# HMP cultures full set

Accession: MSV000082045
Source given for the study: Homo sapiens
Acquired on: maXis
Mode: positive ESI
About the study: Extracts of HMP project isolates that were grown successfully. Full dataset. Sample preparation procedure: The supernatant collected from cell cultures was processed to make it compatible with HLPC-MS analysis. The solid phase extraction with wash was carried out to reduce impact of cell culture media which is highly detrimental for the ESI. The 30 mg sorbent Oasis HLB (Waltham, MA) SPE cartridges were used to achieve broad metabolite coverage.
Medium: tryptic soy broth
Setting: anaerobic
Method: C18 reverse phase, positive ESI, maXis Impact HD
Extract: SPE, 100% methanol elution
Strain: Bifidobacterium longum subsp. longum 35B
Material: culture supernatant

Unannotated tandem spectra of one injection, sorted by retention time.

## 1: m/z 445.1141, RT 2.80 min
peak_list = [
    (417.096, 29),
    (400.090, 70),
    (399.085, 346),
    (384.119, 133),
    (383.116, 611),
    (360.086, 38),
    (342.083, 36),
    (314.087, 23),
    (303.073, 22),
    (302.063, 21),
    (287.095, 23),
    (286.093, 133),
    (264.066, 43),
    (263.063, 147),
    (246.058, 38),
    (245.057, 223),
    (236.076, 70),
    (235.075, 582),
    (230.092, 57),
    (229.087, 606),
    (218.071, 29),
    (217.071, 237),
    (183.094, 40),
    (155.036, 226),
    (137.038, 97),
    (136.035, 1000),
    (127.048, 134),
    (120.046, 119),
    (119.013, 30),
    (91.026, 27),
    (86.071, 77)
]

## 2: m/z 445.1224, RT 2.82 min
peak_list = [
    (400.095, 108),
    (399.092, 369),
    (384.127, 141),
    (383.123, 770),
    (371.096, 31),
    (360.091, 43),
    (314.091, 35),
    (302.065, 35),
    (287.101, 35),
    (286.098, 198),
    (270.074, 36),
    (264.067, 31),
    (263.068, 314),
    (246.064, 36),
    (245.062, 248),
    (236.082, 107),
    (235.079, 690),
    (233.059, 28),
    (230.096, 80),
    (229.092, 728),
    (226.096, 28),
    (218.074, 46),
    (217.074, 289),
    (183.096, 52),
    (170.015, 39),
    (155.039, 198),
    (154.041, 30),
    (137.040, 98),
    (136.038, 1000),
    (127.051, 120),
    (120.048, 178),
    (119.015, 43),
    (116.038, 135),
    (110.039, 30),
    (91.029, 34),
    (86.072, 131)
]

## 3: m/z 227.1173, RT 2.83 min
peak_list = [
    (227.117, 1000),
    (199.128, 206),
    (183.109, 12),
    (183.036, 12),
    (182.107, 131),
    (181.054, 12),
    (171.069, 20),
    (155.128, 20),
    (154.120, 126),
    (154.046, 12),
    (154.021, 11),
    (140.073, 13),
    (137.110, 13),
    (126.055, 14),
    (123.052, 14),
    (115.055, 15),
    (114.061, 84),
    (113.005, 11),
    (98.060, 14),
    (96.060, 12),
    (95.025, 14),
    (87.076, 34),
    (86.074, 558),
    (86.036, 15)
]

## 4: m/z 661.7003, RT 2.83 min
peak_list = [
    (659.162, 56),
    (584.176, 60),
    (583.175, 159),
    (497.190, 41),
    (496.185, 137),
    (476.168, 35),
    (475.663, 47),
    (455.149, 40),
    (397.141, 91),
    (383.131, 87),
    (355.071, 46),
    (342.092, 53),
    (326.124, 32),
    (308.084, 47),
    (298.100, 115),
    (296.124, 34),
    (246.054, 101),
    (245.050, 1000),
    (244.069, 92),
    (230.054, 67),
    (229.096, 120),
    (217.077, 60),
    (209.037, 32),
    (199.057, 121),
    (197.078, 61),
    (192.065, 33),
    (183.103, 43),
    (181.050, 41),
    (171.068, 50),
    (169.091, 73),
    (155.041, 31),
    (120.050, 117),
    (116.040, 39),
    (101.044, 64),
    (86.074, 173),
    (84.023, 38)
]

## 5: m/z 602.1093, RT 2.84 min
peak_list = [
    (602.113, 85),
    (583.176, 51),
    (488.079, 115),
    (487.076, 375),
    (460.089, 118),
    (459.087, 476),
    (365.127, 49),
    (361.102, 200),
    (360.099, 1000),
    (342.090, 57),
    (341.049, 126),
    (340.045, 688),
    (330.078, 41),
    (326.126, 74),
    (263.070, 128),
    (257.029, 52),
    (246.069, 149),
    (245.065, 503),
    (243.017, 65),
    (230.051, 44),
    (229.096, 139),
    (218.081, 101),
    (217.077, 896),
    (215.028, 92),
    (212.049, 51),
    (201.073, 44),
    (195.062, 43),
    (183.100, 98),
    (168.042, 41),
    (167.039, 389),
    (160.010, 80),
    (155.041, 49),
    (136.041, 64),
    (120.049, 265),
    (116.040, 513),
    (86.074, 105)
]

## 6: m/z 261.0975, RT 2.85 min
peak_list = [
    (261.097, 1000),
    (234.117, 24),
    (233.109, 197),
    (217.081, 27),
    (216.086, 87),
    (189.102, 35),
    (188.099, 122),
    (170.063, 31),
    (148.041, 17),
    (132.047, 25),
    (121.054, 55),
    (120.051, 844),
    (114.063, 54),
    (113.006, 18),
    (105.047, 34),
    (103.029, 21),
    (91.033, 29),
    (86.075, 250)
]

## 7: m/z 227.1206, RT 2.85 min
peak_list = [
    (227.121, 1000),
    (222.963, 40),
    (211.102, 53),
    (199.128, 49),
    (199.104, 65),
    (182.113, 162),
    (181.061, 32),
    (171.066, 51),
    (168.059, 25),
    (154.118, 62),
    (124.047, 56),
    (114.061, 193),
    (97.041, 46),
    (86.075, 383),
    (86.047, 32)
]

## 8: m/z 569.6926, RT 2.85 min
peak_list = [
    (472.182, 68),
    (455.155, 162),
    (405.115, 95),
    (359.118, 95),
    (358.112, 282),
    (343.100, 70),
    (342.100, 240),
    (312.151, 90),
    (292.091, 76),
    (246.060, 100),
    (245.056, 1000),
    (244.071, 129),
    (230.055, 92),
    (229.100, 392),
    (227.048, 161),
    (217.080, 274),
    (215.087, 102),
    (213.108, 309),
    (199.094, 130),
    (199.062, 144),
    (197.081, 120),
    (195.065, 235),
    (185.120, 208),
    (184.030, 139),
    (183.104, 93),
    (171.108, 150),
    (169.092, 82),
    (167.079, 118),
    (132.069, 154),
    (126.025, 161),
    (120.052, 412),
    (116.043, 108),
    (101.047, 125),
    (98.037, 88),
    (86.076, 386),
    (84.023, 131)
]

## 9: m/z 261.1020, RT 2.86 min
peak_list = [
    (261.102, 767),
    (234.118, 86),
    (233.114, 233),
    (217.094, 37),
    (216.089, 87),
    (189.108, 38),
    (188.103, 145),
    (170.066, 31),
    (160.042, 21),
    (155.051, 23),
    (148.044, 21),
    (146.063, 39),
    (132.054, 31),
    (121.056, 68),
    (120.054, 1000),
    (117.031, 24),
    (114.064, 45),
    (114.013, 27),
    (113.011, 86),
    (103.033, 58),
    (94.039, 20),
    (86.077, 318),
    (85.014, 23)
]

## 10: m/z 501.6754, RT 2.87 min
peak_list = [
    (473.169, 72),
    (408.100, 77),
    (400.118, 65),
    (399.114, 208),
    (388.104, 41),
    (384.147, 137),
    (383.145, 545),
    (376.140, 83),
    (359.125, 45),
    (358.135, 39),
    (287.115, 35),
    (286.114, 141),
    (261.067, 90),
    (252.079, 43),
    (246.078, 37),
    (245.075, 211),
    (231.110, 38),
    (230.106, 155),
    (230.061, 39),
    (229.104, 1000),
    (228.054, 40),
    (218.089, 49),
    (217.085, 261),
    (214.115, 82),
    (213.112, 380),
    (186.127, 78),
    (185.124, 555),
    (183.107, 104),
    (155.048, 242),
    (137.050, 47),
    (136.045, 434),
    (127.058, 114),
    (120.054, 178),
    (116.044, 75),
    (91.033, 35),
    (86.077, 363)
]

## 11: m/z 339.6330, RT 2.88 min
peak_list = [
    (338.129, 21),
    (326.137, 42),
    (325.137, 243),
    (324.166, 21),
    (280.118, 49),
    (240.062, 31),
    (223.043, 54),
    (213.078, 130),
    (212.075, 1000),
    (197.071, 35),
    (195.051, 158),
    (194.044, 21),
    (186.069, 20),
    (185.070, 262),
    (183.054, 52),
    (168.047, 38),
    (167.035, 26),
    (157.057, 22),
    (156.046, 33),
    (141.041, 25),
    (130.040, 27),
    (120.054, 31),
    (120.030, 31),
    (118.052, 21),
    (117.048, 51),
    (116.047, 864),
    (86.078, 179)
]

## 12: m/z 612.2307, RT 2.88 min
peak_list = [
    (584.205, 174),
    (583.205, 323),
    (455.171, 195),
    (427.184, 134),
    (380.084, 106),
    (345.115, 171),
    (344.113, 889),
    (342.107, 310),
    (298.154, 170),
    (296.133, 105),
    (288.091, 91),
    (287.090, 587),
    (259.103, 264),
    (245.069, 446),
    (230.066, 257),
    (229.108, 365),
    (229.071, 116),
    (227.056, 326),
    (217.087, 319),
    (215.095, 115),
    (211.099, 104),
    (200.107, 102),
    (199.104, 1000),
    (199.067, 314),
    (197.088, 123),
    (195.071, 124),
    (175.036, 97),
    (174.030, 938),
    (171.114, 363),
    (169.100, 162),
    (167.083, 137),
    (126.030, 171),
    (120.055, 322),
    (118.063, 188),
    (116.047, 153),
    (86.079, 392)
]
